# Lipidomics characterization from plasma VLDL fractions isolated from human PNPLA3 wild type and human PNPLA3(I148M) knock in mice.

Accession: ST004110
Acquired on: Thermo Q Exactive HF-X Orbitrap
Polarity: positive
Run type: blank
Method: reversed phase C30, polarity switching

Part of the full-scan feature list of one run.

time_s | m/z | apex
1474 | 984.9874 | 3.7e5
1474 | 829.8488 | 3.2e5
1474 | 295.1876 | 3.1e5
1475 | 354.3365 | 3.6e5
1475 | 293.2696 | 3.3e5
1475 | 845.8490 | 2.7e5
1475 | 262.0502 | 2.5e5
1475 | 956.9566 | 2.0e5
1476 | 771.6719 | 4.0e5
1476 | 1113.1081 | 3.2e5
1476 | 323.1448 | 3.2e5
1476 | 686.4396 | 2.6e5
1476 | 335.2185 | 2.6e5
1476 | 295.2127 | 2.6e5
1476 | 444.3233 | 2.5e5
1476 | 372.2799 | 2.5e5
1476 | 452.3579 | 2.2e5
1477 | 1023.1062 | 3.3e5
1477 | 881.9463 | 3.0e5
1477 | 1106.1942 | 3.0e5
1477 | 817.8185 | 2.6e5
1477 | 995.0129 | 2.5e5
1477 | 686.6543 | 2.5e5
1477 | 571.4609 | 2.4e5
1478 | 998.0312 | 4.9e5
1478 | 1009.0612 | 4.1e5
1478 | 661.6624 | 3.5e5
1478 | 265.2021 | 3.0e5
1478 | 235.1301 | 2.7e5
1478 | 309.1303 | 2.6e5
1478 | 301.1260 | 2.2e5
1479 | 765.7197 | 5.1e5
1479 | 333.1880 | 4.7e5
1479 | 610.5957 | 3.4e5
1479 | 689.6930 | 3.0e5
1479 | 1072.9423 | 2.6e5
1479 | 1008.0514 | 1.9e5
1479 | 249.1706 | 3.5e5
1479 | 290.2336 | 3.5e5
1479 | 1065.1236 | 3.3e5
1479 | 259.1399 | 3.1e5
1479 | 678.6653 | 3.0e5
1480 | 1211.2181 | 3.6e5
1480 | 706.6973 | 3.1e5
1480 | 483.2717 | 3.0e5
1480 | 550.5411 | 3.0e5
1481 | 313.1617 | 2.9e5
1481 | 714.6588 | 2.8e5
1482 | 269.0645 | 4.9e5
1482 | 287.1464 | 3.3e5
1482 | 244.1404 | 3.2e5
1482 | 279.1813 | 2.9e5
1482 | 622.6027 | 2.7e5
1482 | 1036.0814 | 2.6e5
1482 | 268.1760 | 2.5e5
1483 | 231.0933 | 4.1e5
1483 | 323.1448 | 3.3e5
1483 | 481.4436 | 2.7e5
1483 | 267.1564 | 2.1e5
1484 | 1112.1049 | 4.2e5
1484 | 241.1293 | 3.2e5
1484 | 477.4782 | 3.1e5
1484 | 291.2537 | 3.0e5
1484 | 345.1884 | 2.7e5
1484 | 723.5211 | 2.6e5
1485 | 791.6894 | 3.2e5
1485 | 862.8775 | 3.0e5
1485 | 910.9815 | 2.8e5
1485 | 857.8798 | 2.8e5
1485 | 248.1240 | 2.3e5
1485 | 364.3420 | 4.2e5
1485 | 421.3517 | 3.9e5
1485 | 256.1755 | 3.6e5
1485 | 1133.2239 | 3.4e5
1485 | 675.6583 | 2.9e5
1485 | 542.4267 | 2.7e5
1485 | 261.0656 | 2.5e5
1485 | 331.2090 | 2.1e5
1485 | 365.1919 | 2.0e5
1486 | 257.1243 | 4.8e5
1486 | 740.5776 | 4.3e5
1486 | 955.9521 | 3.0e5
1486 | 248.1868 | 2.6e5
1486 | 265.2385 | 2.6e5
1486 | 897.9463 | 2.6e5
1486 | 323.1822 | 2.5e5
1486 | 444.3234 | 2.4e5
1486 | 343.2238 | 2.4e5
1487 | 1128.1244 | 4.7e5
1487 | 329.1932 | 3.0e5
1487 | 633.6317 | 3.0e5
1487 | 246.1012 | 2.9e5
1487 | 313.1166 | 2.8e5
1487 | 325.1980 | 2.6e5
1487 | 266.1474 | 2.1e5
1487 | 752.6364 | 1.9e5
1488 | 319.2841 | 3.5e5
1488 | 703.6901 | 2.7e5
1488 | 295.1876 | 2.7e5
1488 | 309.1303 | 2.6e5
1488 | 554.5327 | 2.5e5
1488 | 686.6539 | 2.4e5
1488 | 209.1647 | 2.3e5
1488 | 538.5088 | 2.0e5
1489 | 717.7246 | 3.3e5
1489 | 341.1114 | 3.0e5
1489 | 265.1267 | 3.0e5
1489 | 263.1489 | 2.8e5
1490 | 748.5244 | 4.7e5
1490 | 761.7567 | 3.7e5
1490 | 1125.1439 | 2.9e5
1490 | 385.2923 | 2.5e5
1490 | 1134.2264 | 2.0e5
1491 | 815.7171 | 3.4e5
1491 | 582.5648 | 2.8e5
1491 | 925.9756 | 2.7e5
1491 | 265.2021 | 2.6e5
1491 | 834.8470 | 2.4e5
1492 | 939.0122 | 4.0e5
1492 | 610.5956 | 3.2e5
1492 | 365.1356 | 3.1e5
1492 | 1140.1364 | 3.7e5
1492 | 227.1864 | 3.1e5
1492 | 727.6717 | 3.0e5
1492 | 409.1979 | 2.9e5
1492 | 340.3322 | 2.9e5
1492 | 257.1605 | 2.7e5
1492 | 457.2772 | 2.5e5
1493 | 766.7179 | 5.0e5
1493 | 363.3102 | 4.5e5
1493 | 350.2981 | 4.5e5
1493 | 841.8845 | 3.5e5
1493 | 311.2556 | 2.9e5
1493 | 1180.2047 | 2.3e5
1494 | 971.0019 | 3.5e5
1494 | 791.6894 | 3.0e5
1494 | 215.1754 | 2.5e5
1494 | 295.2490 | 2.5e5
1495 | 1152.1714 | 3.1e5
1495 | 798.7203 | 2.8e5
1495 | 786.8260 | 2.5e5
1497 | 301.1618 | 3.4e5
1497 | 494.4771 | 3.3e5
1497 | 406.2928 | 2.8e5
1498 | 268.1019 | 4.5e5
1498 | 1007.0462 | 4.0e5
1498 | 914.9396 | 2.9e5
1498 | 664.6445 | 2.9e5
1498 | 241.0694 | 2.7e5
1498 | 313.1980 | 2.0e5
1499 | 592.5678 | 2.9e5
1499 | 577.5126 | 2.9e5
1499 | 881.9467 | 2.8e5
1499 | 307.2489 | 2.5e5
1499 | 294.1552 | 2.4e5
1499 | 241.2020 | 2.3e5
1499 | 701.7283 | 2.2e5
1499 | 982.0368 | 4.8e5
1499 | 527.4351 | 3.6e5
1499 | 311.1824 | 3.0e5
1499 | 337.1597 | 2.7e5
1499 | 265.2020 | 2.5e5
1499 | 248.1119 | 2.3e5
1500 | 409.3119 | 4.8e5
1500 | 984.9860 | 3.2e5
1500 | 221.1011 | 2.5e5
1500 | 235.1300 | 2.2e5
1501 | 1238.2467 | 3.2e5
1502 | 1054.0920 | 3.5e5
1502 | 1023.0411 | 3.4e5
1502 | 219.0857 | 2.6e5
1503 | 271.2266 | 4.2e5
1503 | 771.6717 | 3.2e5
1503 | 542.4263 | 3.1e5
1503 | 645.6655 | 2.9e5
1503 | 857.8791 | 2.9e5
1503 | 1168.1710 | 2.3e5
1503 | 952.9978 | 2.1e5
1503 | 1027.9124 | 2.0e5
1504 | 329.0049 | 4.2e5
1504 | 775.6953 | 3.0e5
1504 | 862.8767 | 2.5e5
1505 | 283.0801 | 4.7e5
1505 | 658.5103 | 3.9e5
1505 | 995.0742 | 3.2e5
1505 | 830.7099 | 2.8e5
1505 | 337.2341 | 2.8e5
1505 | 806.8150 | 2.6e5
1505 | 248.1868 | 2.6e5
1505 | 313.1166 | 2.4e5
1505 | 703.6894 | 2.4e5
1505 | 647.6268 | 4.1e5
1505 | 213.0867 | 3.0e5
1505 | 227.1865 | 2.9e5
1506 | 1029.0159 | 2.7e5
1506 | 686.4393 | 2.6e5
1506 | 729.7597 | 2.6e5
1506 | 735.6381 | 2.5e5
1506 | 295.2126 | 2.3e5
1507 | 1210.2156 | 4.6e5
1507 | 730.6591 | 3.5e5
1507 | 739.7038 | 3.1e5
1507 | 723.5213 | 2.9e5
1507 | 510.4048 | 2.9e5
1507 | 518.2597 | 2.6e5
1507 | 745.7551 | 2.4e5
1507 | 869.9154 | 2.2e5
1508 | 967.0433 | 3.7e5
1508 | 365.1356 | 3.0e5
1508 | 817.8180 | 3.0e5
1508 | 881.9466 | 2.6e5
1508 | 1036.0812 | 2.5e5
1509 | 971.0004 | 3.5e5
1509 | 686.6545 | 3.5e5
1509 | 1093.1555 | 3.4e5
1509 | 885.9065 | 3.1e5
1510 | 969.8889 | 3.9e5
1510 | 494.4769 | 3.2e5
1510 | 210.0984 | 2.3e5
1510 | 714.6591 | 2.2e5
1511 | 214.2164 | 3.7e5
1511 | 681.4839 | 2.8e5
1511 | 897.9461 | 2.7e5
1511 | 272.9694 | 2.6e5
1511 | 220.1056 | 2.1e5
1512 | 859.7617 | 3.6e5
1512 | 1065.1222 | 3.5e5
1512 | 758.2219 | 3.5e5
1512 | 622.6030 | 2.8e5
1512 | 1140.1349 | 2.8e5
1512 | 290.2335 | 3.3e5
1512 | 778.7838 | 3.0e5
1512 | 954.0069 | 3.0e5
1512 | 1106.1957 | 2.8e5
1512 | 719.6503 | 2.7e5
1512 | 248.1239 | 2.7e5
1512 | 452.3577 | 2.7e5
1512 | 1152.1705 | 2.7e5
1512 | 685.6593 | 2.1e5
1513 | 344.2277 | 3.3e5
1513 | 1094.1621 | 2.8e5
1513 | 678.6658 | 2.8e5
1513 | 750.7538 | 2.6e5
1514 | 830.7092 | 3.0e5
1514 | 791.6898 | 2.7e5
1514 | 340.3321 | 2.5e5
1515 | 229.1546 | 4.6e5
1515 | 214.0896 | 4.0e5
1515 | 744.6740 | 3.7e5
1515 | 211.0964 | 2.8e5
1515 | 689.6930 | 2.7e5
1517 | 248.1118 | 3.4e5
1517 | 313.9960 | 2.2e5
1518 | 309.2277 | 3.5e5
1518 | 204.1242 | 3.1e5
1518 | 316.1726 | 2.9e5
1518 | 320.1460 | 2.3e5
1518 | 229.1658 | 4.8e5
1518 | 282.1173 | 4.1e5
1518 | 313.1165 | 3.7e5
1518 | 271.1762 | 3.7e5
1518 | 369.2974 | 3.5e5
1518 | 257.1142 | 3.2e5
1518 | 343.2454 | 2.6e5
1518 | 279.1439 | 2.4e5
1518 | 309.1302 | 2.2e5
1519 | 224.1756 | 4.7e5
1519 | 260.1351 | 4.6e5
1519 | 295.2127 | 4.5e5
1519 | 385.2922 | 4.2e5
1519 | 241.0694 | 3.6e5
1519 | 276.1564 | 3.4e5
1519 | 343.2236 | 3.0e5
1519 | 251.1250 | 2.4e5
1520 | 255.1448 | 4.9e5
1520 | 243.1449 | 4.7e5
1520 | 243.1103 | 4.6e5
1520 | 296.1329 | 4.5e5
1520 | 280.0965 | 4.3e5
1520 | 210.1600 | 4.3e5
1520 | 249.1331 | 4.2e5
1520 | 387.2100 | 4.2e5
1520 | 244.1403 | 4.1e5
1520 | 349.1977 | 3.8e5
1520 | 243.0912 | 3.5e5
1520 | 297.1917 | 3.3e5
1520 | 322.1617 | 3.3e5
1520 | 263.1493 | 3.2e5
1520 | 218.1265 | 2.9e5
1520 | 248.1868 | 2.8e5
1520 | 305.1569 | 2.8e5
1520 | 282.1920 | 2.8e5
1520 | 280.1389 | 2.7e5
1520 | 307.2489 | 2.7e5
1520 | 283.1509 | 2.7e5
1520 | 395.2397 | 2.7e5
1520 | 343.2339 | 2.6e5
1520 | 291.2538 | 2.5e5
1520 | 289.2383 | 2.4e5
1520 | 341.2294 | 2.4e5
1520 | 311.2440 | 2.2e5
1521 | 372.1985 | 4.9e5
1521 | 307.1498 | 4.7e5
1521 | 430.9132 | 4.7e5
1521 | 248.1504 | 4.7e5
1521 | 383.2150 | 4.6e5
1521 | 205.0195 | 4.4e5
1521 | 228.1455 | 4.3e5
1521 | 267.1440 | 4.3e5
1521 | 274.1506 | 4.3e5
1521 | 280.1762 | 4.3e5
1521 | 381.2238 | 4.2e5
1521 | 219.1603 | 3.9e5
1521 | 349.2092 | 3.9e5
1521 | 276.1449 | 3.7e5
1521 | 352.2087 | 3.7e5
1521 | 256.1401 | 3.7e5
1521 | 277.2020 | 3.7e5
1521 | 278.1972 | 3.6e5
1521 | 293.1969 | 3.6e5
1521 | 384.1985 | 3.5e5
1521 | 241.1293 | 3.4e5
1521 | 321.1920 | 3.3e5
1521 | 399.2098 | 3.3e5
1521 | 335.1438 | 3.2e5
1521 | 303.2540 | 3.1e5
1521 | 429.3184 | 3.1e5
1521 | 342.1874 | 3.0e5
1521 | 216.1456 | 3.0e5
1521 | 365.2658 | 2.8e5
1521 | 327.0079 | 2.8e5
1521 | 327.2135 | 2.7e5
1521 | 265.1405 | 2.7e5
1521 | 292.2127 | 2.7e5
1521 | 311.2074 | 2.6e5
1521 | 291.1813 | 2.6e5
1521 | 291.2176 | 2.5e5
1521 | 285.1549 | 2.5e5
1522 | 261.1709 | 4.9e5
1522 | 303.1561 | 4.9e5
1522 | 401.2255 | 4.5e5
1522 | 340.1720 | 4.2e5
1522 | 220.9345 | 4.2e5
1522 | 338.1929 | 4.2e5
1522 | 277.1654 | 4.1e5
1522 | 411.2095 | 4.1e5
1522 | 266.1234 | 4.0e5
1522 | 365.2289 | 3.9e5
1522 | 230.1862 | 3.9e5
1522 | 293.2697 | 3.5e5
1522 | 247.1916 | 3.5e5
1522 | 387.3227 | 3.5e5
1522 | 417.2206 | 3.4e5
1522 | 369.2242 | 3.4e5
1522 | 233.1395 | 3.4e5
1522 | 307.1762 | 3.3e5
1522 | 305.1968 | 3.2e5
1522 | 330.1880 | 3.2e5
1522 | 377.2288 | 3.0e5
1522 | 220.1191 | 3.0e5
1522 | 349.1598 | 2.8e5
1522 | 272.1349 | 2.8e5
1522 | 303.1925 | 2.8e5
1522 | 320.1827 | 2.7e5
1522 | 379.2080 | 2.7e5
1522 | 366.1877 | 2.6e5
1522 | 343.2087 | 2.5e5
1522 | 370.1831 | 2.5e5
1522 | 285.1920 | 2.4e5
1522 | 257.0703 | 2.4e5
1522 | 381.2601 | 2.3e5
1522 | 347.1934 | 2.3e5
1522 | 217.1657 | 2.2e5
1522 | 373.3072 | 2.1e5
1523 | 329.1566 | 4.8e5
1523 | 279.1562 | 4.5e5
1523 | 238.1295 | 4.4e5
1523 | 249.2072 | 4.3e5
1523 | 365.1923 | 4.3e5
1523 | 451.2030 | 4.2e5
1523 | 232.1203 | 4.2e5
1523 | 231.1350 | 4.1e5
1523 | 331.2237 | 4.1e5
1523 | 377.2041 | 4.1e5
1523 | 335.1818 | 3.9e5
1523 | 393.1989 | 3.8e5
1523 | 308.1824 | 3.7e5
1523 | 264.1815 | 3.7e5
1523 | 247.1551 | 3.7e5
1523 | 262.1289 | 3.7e5
1523 | 210.1348 | 3.7e5
1523 | 333.2030 | 3.7e5
1523 | 213.2072 | 3.5e5
1523 | 265.1322 | 3.4e5
1523 | 396.1984 | 3.4e5
1523 | 350.1931 | 3.3e5
1523 | 205.0747 | 3.1e5
1523 | 363.2133 | 3.1e5
1523 | 262.1657 | 3.0e5
1523 | 465.2182 | 3.0e5
